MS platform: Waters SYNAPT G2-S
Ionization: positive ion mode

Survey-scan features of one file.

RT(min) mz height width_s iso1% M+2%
11.10 137.071 4.0e2 219 - -
11.10 260.899 3.6e2 75 - -
11.10 190.097 3.3e2 126 - -
11.10 398.241 3.2e2 100 - -
11.10 818.773 3.2e2 39 - -
11.10 152.022 3.1e2 92 - -
11.10 155.155 3.0e2 123 - -
11.10 425.132 2.9e2 28 - -
11.10 274.098 2.1e2 56 - -
11.10 358.150 2.1e2 20 - -
11.10 362.149 1.9e2 36 - -
11.18 139.098 4.7e2 103 - -
11.18 498.899 4.4e2 123 - -
11.18 724.783 3.6e2 67 - -
11.18 385.292 2.9e2 59 - -
11.18 702.867 2.9e2 59 - -
11.18 184.113 2.7e2 67 - -
11.18 312.257 2.2e2 52 - -
11.23 802.795 5.3e2 79 - -
11.23 530.848 5.0e2 171 - -
11.23 180.102 2.9e2 39 - -
11.23 327.215 2.4e2 41 - -
11.29 611.922 8.1e2 15 - -
11.29 111.092 7.8e2 159 - -
11.29 786.823 3.3e2 103 - -
11.29 130.160 3.1e2 23 - -
11.29 173.107 2.5e2 64 - -
11.29 838.841 2.4e2 44 - -
11.37 123.092 1.3e3 239 - -
11.37 174.128 1.2e3 260 - -
11.37 394.874 1.1e3 108 - -
11.37 136.087 5.7e2 108 - -
11.37 180.114 4.1e2 187 - -
11.37 149.108 3.8e2 36 - -
11.37 201.111 3.7e2 84 - -
11.37 221.163 3.2e2 35 - -
11.37 817.666 3.0e2 107 - -
11.37 164.105 2.7e2 67 - -
11.37 733.538 2.3e2 28 - -
11.43 233.078 8.2e2 231 - -
11.43 187.095 5.3e2 103 - -
11.43 750.783 4.4e2 49 - -
11.43 225.111 3.3e2 36 - -
11.43 270.978 3.2e2 131 - -
11.43 776.793 2.8e2 119 - -
11.43 141.103 2.7e2 75 - -
11.43 438.855 2.4e2 56 - -
11.51 148.087 1.2e3 235 - -
11.51 218.108 7.8e2 131 - -
11.51 650.852 4.4e2 23 - -
11.51 318.123 4.0e2 68 - -
11.51 666.826 3.8e2 44 - -
11.51 150.091 3.3e2 124 - -
11.51 313.236 2.9e2 59 - -
11.51 283.226 2.9e2 75 - -
11.51 289.069 2.5e2 48 - -
11.51 380.898 2.5e2 84 - -
11.56 637.969 6.8e2 23 - -
11.56 150.128 4.6e2 72 - -
11.56 274.169 3.4e2 20 - -
11.56 181.108 3.0e2 23 - -
11.56 337.234 2.9e2 31 - -
11.56 308.204 2.3e2 39 - -
11.64 638.463 5.1e2 15 - -
11.64 792.769 3.2e2 64 - -
11.64 145.105 3.0e2 64 - -
11.64 464.858 2.9e2 31 - -
11.64 206.130 2.8e2 20 - -
11.64 656.795 2.2e2 84 - -
11.70 144.081 5.8e2 216 - -
11.70 190.913 4.5e2 92 - -
11.70 255.120 4.2e2 164 - -
11.70 151.123 4.1e2 199 - -
11.70 229.105 3.8e2 59 - -
11.70 313.161 3.1e2 83 - -
11.70 504.845 2.9e2 36 - -
11.70 152.107 2.9e2 24 - -
11.70 608.367 2.8e2 28 - -
11.70 162.128 2.4e2 39 - -
11.70 577.367 2.1e2 23 - -
11.70 342.864 1.9e2 31 - -
11.70 654.989 1.9e2 15 - -
11.76 585.994 6.4e2 24 - -
11.76 571.317 5.2e2 28 141 -
11.76 150.977 4.3e2 36 - -
11.76 153.102 3.8e2 24 - -
11.76 600.671 3.5e2 15 - -
11.76 304.301 3.3e2 123 - -
11.76 786.827 3.3e2 28 - -
11.76 179.118 3.1e2 75 - -
11.76 359.204 3.1e2 103 - -
11.76 599.356 2.8e2 15 - -
11.83 377.121 5.5e2 226 - -
11.83 164.118 5.4e2 151 - -
11.83 333.094 5.2e2 83 - -
11.83 485.301 5.2e2 36 - -
11.83 103.076 4.2e2 231 - -
11.83 580.669 4.1e2 24 - -
11.83 192.113 3.9e2 106 - -
11.83 564.340 3.8e2 20 - -
